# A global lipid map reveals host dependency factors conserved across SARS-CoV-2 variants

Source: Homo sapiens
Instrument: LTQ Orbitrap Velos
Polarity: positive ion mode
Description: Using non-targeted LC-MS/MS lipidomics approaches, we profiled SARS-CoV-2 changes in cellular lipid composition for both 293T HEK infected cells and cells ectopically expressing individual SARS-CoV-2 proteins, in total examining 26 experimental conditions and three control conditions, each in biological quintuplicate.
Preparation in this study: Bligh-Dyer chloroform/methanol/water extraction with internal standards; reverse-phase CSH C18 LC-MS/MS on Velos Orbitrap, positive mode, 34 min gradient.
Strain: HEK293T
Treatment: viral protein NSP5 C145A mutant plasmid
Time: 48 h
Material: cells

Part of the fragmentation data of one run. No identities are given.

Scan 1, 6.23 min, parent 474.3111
• (457.3689 965)
• (456.3711 93)
• (414.2580 75)
• (394.4501 999)
• (377.4496 292)
• (374.2853 48)
• (341.2329 85)

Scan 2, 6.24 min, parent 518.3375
• (507.0689 81)
• (501.4611 42)
• (481.8022 147)
• (460.8000 61)
• (459.1499 87)
• (439.3973 67)
• (438.4106 999)
• (417.3343 99)
• (367.4177 48)
• (343.7353 134)

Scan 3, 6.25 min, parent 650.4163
• (634.4000 388)
• (633.4852 471)
• (632.6878 482)
• (631.1640 336)
• (618.8320 308)
• (597.3048 316)
• (553.6156 999)
• (552.3259 304)
• (547.5964 462)
• (522.9127 333)
• (516.7907 507)
• (494.7739 526)
• (458.2372 406)
• (451.1255 469)
• (442.4140 411)
• (420.9566 340)
• (420.2599 390)
• (390.0152 398)
• (381.3559 358)
• (360.1943 406)
• (285.2560 316)
• (175.1325 373)

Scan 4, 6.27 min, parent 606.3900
• (593.0646 214)
• (589.3976 372)
• (588.4640 956)
• (587.4885 236)
• (560.5298 201)
• (523.3197 209)
• (509.5308 999)
• (478.7007 301)
• (465.7225 172)
• (427.0714 188)
• (424.3697 193)
• (401.2668 408)
• (395.2679 301)
• (382.0227 250)
• (331.7686 206)
• (320.3945 188)
• (308.2420 223)
• (299.7042 332)
• (297.3269 166)
• (295.9162 172)
• (291.1187 279)
• (262.7106 248)

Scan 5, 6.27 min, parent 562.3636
• (562.3698 714)
• (545.4080 447)
• (537.4686 631)
• (535.3333 534)
• (518.3820 773)
• (517.4158 999)
• (515.4319 488)
• (502.1988 346)
• (501.0591 843)
• (496.0129 333)
• (480.0798 389)
• (474.2074 463)
• (407.3679 722)
• (405.0645 408)
• (367.4043 519)
• (361.0330 849)
• (349.2725 871)
• (348.1940 655)
• (343.7581 546)
• (339.2824 372)
• (269.3030 420)
• (175.1020 394)

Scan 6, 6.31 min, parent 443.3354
• (443.3418 995)
• (426.4213 646)
• (425.4221 999)
• (413.2183 50)
• (408.1526 49)
• (407.2367 79)
• (402.1280 86)
• (386.2638 89)
• (385.0349 331)
• (383.2965 254)
• (381.3683 74)
• (376.3261 53)
• (371.2017 73)
• (367.2834 94)
• (364.2812 113)
• (363.2093 284)
• (361.3340 80)
• (317.1731 119)
• (311.1898 62)
• (300.2921 55)
• (218.9418 88)
• (182.0799 52)

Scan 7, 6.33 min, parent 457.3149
• (448.3824 102)
• (440.3872 372)
• (439.3097 999)
• (423.3170 84)
• (411.4998 77)
• (405.2514 169)
• (399.3598 532)
• (398.4181 230)
• (396.6816 95)
• (395.3350 161)
• (383.1713 189)
• (372.1265 88)
• (356.3395 199)
• (353.2201 84)
• (351.4320 70)
• (341.2751 71)
• (314.1698 290)
• (313.2364 141)
• (275.1547 265)
• (272.9742 112)
• (272.0538 104)
• (117.0930 196)

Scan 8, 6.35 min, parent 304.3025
• (295.7022 92)
• (286.3287 185)
• (259.3055 68)
• (244.1616 80)
• (243.2874 197)
• (241.2979 41)
• (213.2556 52)
• (212.2079 924)
• (162.0029 54)
• (156.1704 48)
• (108.1269 301)
• (107.0198 999)
• (91.1221 299)
• (90.1145 86)
• (89.0950 360)

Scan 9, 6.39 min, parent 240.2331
• (223.0522 194)
• (222.1493 999)
• (212.2463 383)
• (208.2448 59)
• (207.1792 144)
• (206.1945 249)
• (194.1949 46)
• (183.2169 597)
• (180.2105 380)
• (156.1657 64)
• (150.1686 463)
• (134.1091 533)
• (113.1009 49)
• (112.0898 195)
• (109.0509 148)
• (102.0774 88)
• (100.0620 432)
• (90.0846 184)
• (89.0887 76)

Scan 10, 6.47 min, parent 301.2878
• (301.2860 147)
• (240.2331 999)
• (223.1125 100)

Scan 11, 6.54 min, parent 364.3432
• (342.3711 160)
• (338.0670 182)
• (312.9182 167)
• (286.0361 207)
• (279.1024 178)
• (260.0217 550)
• (212.9962 148)
• (209.9222 171)
• (179.9323 169)
• (105.0701 999)
• (98.0133 142)
• (96.0622 167)
• (90.1144 176)

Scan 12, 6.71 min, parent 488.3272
• (479.4770 97)
• (471.4454 431)
• (470.5135 139)
• (453.3830 75)
• (452.5029 62)
• (430.4896 41)
• (409.0310 130)
• (408.3952 999)
• (406.4337 80)
• (281.2237 53)
• (262.0949 46)
• (171.1683 51)

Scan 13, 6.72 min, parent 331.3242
• (242.2911 260)
• (240.2672 174)
• (148.1425 201)
• (147.1190 216)
• (132.1322 68)
• (130.1026 260)
• (117.1225 92)
• (116.1187 519)
• (115.1030 999)

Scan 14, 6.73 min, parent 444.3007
• (427.3442 503)
• (425.5216 85)
• (399.3958 50)
• (384.2947 118)
• (377.2870 63)
• (364.3765 999)
• (347.3042 299)
• (329.6701 52)
• (277.3427 90)
• (159.0865 55)

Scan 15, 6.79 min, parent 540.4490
• (524.1335 410)
• (523.4986 999)
• (522.4523 130)
• (327.2527 47)

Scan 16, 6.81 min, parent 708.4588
• (691.4682 696)
• (690.5706 999)
• (676.7154 200)
• (665.6264 444)
• (648.5818 243)
• (640.1200 397)
• (628.5690 231)
• (603.4938 528)
• (597.3614 238)
• (593.6199 272)
• (579.4204 319)
• (551.2532 367)
• (539.7109 346)
• (499.2698 164)
• (494.3721 532)
• (441.4410 376)
• (424.8420 669)
• (397.3595 302)
• (348.3909 887)
• (321.2325 272)
• (291.2046 234)
• (184.0517 751)

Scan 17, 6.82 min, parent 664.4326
• (647.4647 112)
• (646.4592 730)
• (627.5301 214)
• (619.4349 180)
• (608.4988 488)
• (607.8249 999)
• (580.4416 518)
• (567.6228 449)
• (552.8395 631)
• (521.3008 132)
• (484.2907 158)
• (459.3671 92)
• (399.7693 390)
• (391.1485 243)
• (381.2896 104)
• (345.7766 231)
• (312.3378 170)
• (309.0925 372)
• (209.0254 100)
• (204.1657 255)
• (186.1262 100)
• (161.1834 122)

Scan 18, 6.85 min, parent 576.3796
• (559.3885 136)
• (558.4893 88)
• (553.0754 61)
• (533.1966 999)
• (531.8716 49)
• (530.3293 97)
• (518.3474 258)
• (516.4923 50)
• (515.3315 95)
• (495.1347 52)
• (457.3594 123)
• (448.0275 45)
• (444.2506 77)
• (435.2531 104)
• (424.1047 73)
• (423.1925 45)
• (402.1623 202)
• (364.8745 72)
• (295.7749 76)
• (278.7968 84)
• (164.0300 148)
• (155.1992 42)

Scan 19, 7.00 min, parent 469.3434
• (452.4514 329)
• (451.3435 151)
• (411.2139 999)
• (410.3309 252)
• (409.0737 79)
• (408.2803 188)
• (331.3985 51)
• (329.2916 42)
• (117.0151 378)

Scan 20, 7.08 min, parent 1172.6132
• (1092.6842 241)
• (1091.6346 174)
• (1089.7772 133)
• (1061.6602 999)
• (1060.9337 360)
• (1029.1758 147)
• (1021.4046 139)
• (1020.5248 181)
• (987.4088 612)
• (933.7272 107)
• (929.5549 112)
• (888.4778 131)
• (861.6259 97)
• (777.4487 569)
• (776.6466 186)
• (754.3520 217)
• (753.0663 229)
• (703.4093 182)
• (572.4058 123)
• (493.3925 372)
• (485.1951 140)
• (419.3683 300)

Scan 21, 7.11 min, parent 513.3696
• (495.4919 192)
• (455.1876 765)
• (453.5568 43)
• (375.2466 999)

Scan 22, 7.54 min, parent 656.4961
• (639.5121 999)
• (638.6606 140)
• (593.5677 43)
• (541.4026 72)
• (429.2724 176)
• (343.2593 111)
• (323.1767 49)
• (299.2668 104)
• (279.1525 41)
• (235.0725 49)

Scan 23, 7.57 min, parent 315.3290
• (315.3286 999)
• (270.2708 448)
• (269.2678 206)

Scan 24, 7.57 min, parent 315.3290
• (270.3086 296)
• (269.3001 999)
• (268.3245 120)

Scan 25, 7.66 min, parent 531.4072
• (186.0785 238)
• (185.0777 353)
• (184.0741 999)
• (104.1074 56)

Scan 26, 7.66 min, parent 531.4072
• (513.3951 413)
• (512.4123 723)
• (186.0414 109)
• (185.0121 331)
• (184.0273 999)

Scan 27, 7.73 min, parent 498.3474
• (480.3651 999)
• (479.3753 912)
• (478.5059 80)
• (186.0556 74)
• (185.0622 197)
• (184.0427 449)
• (105.0477 54)
• (104.0531 137)

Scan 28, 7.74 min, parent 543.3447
• (535.0252 160)
• (526.4892 67)
• (525.4688 265)
• (524.5286 81)
• (500.5822 41)
• (491.0119 56)
• (485.3704 114)
• (483.4128 105)
• (461.1722 44)
• (436.8029 174)
• (418.9937 101)
• (405.4930 118)
• (371.8360 64)
• (341.3717 47)
• (327.8153 94)
• (284.3203 257)
• (283.2477 999)
• (216.1998 57)
• (215.1411 656)

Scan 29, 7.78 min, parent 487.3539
• (469.3892 159)
• (346.8967 999)
• (346.2964 862)

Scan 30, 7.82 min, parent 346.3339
• (328.3918 347)
• (327.3949 60)
• (298.3290 195)
• (286.2788 397)
• (272.2692 999)
• (254.2897 540)
• (173.1786 190)
• (170.2162 80)
• (158.1917 69)
• (157.1057 379)
• (156.1089 417)
• (149.1525 182)
• (136.1105 64)
• (135.0686 331)
• (122.0779 105)
• (121.0737 277)
• (111.1232 110)
• (100.1171 75)
• (99.1125 82)
• (95.1141 139)
• (93.0910 82)
• (81.1020 94)
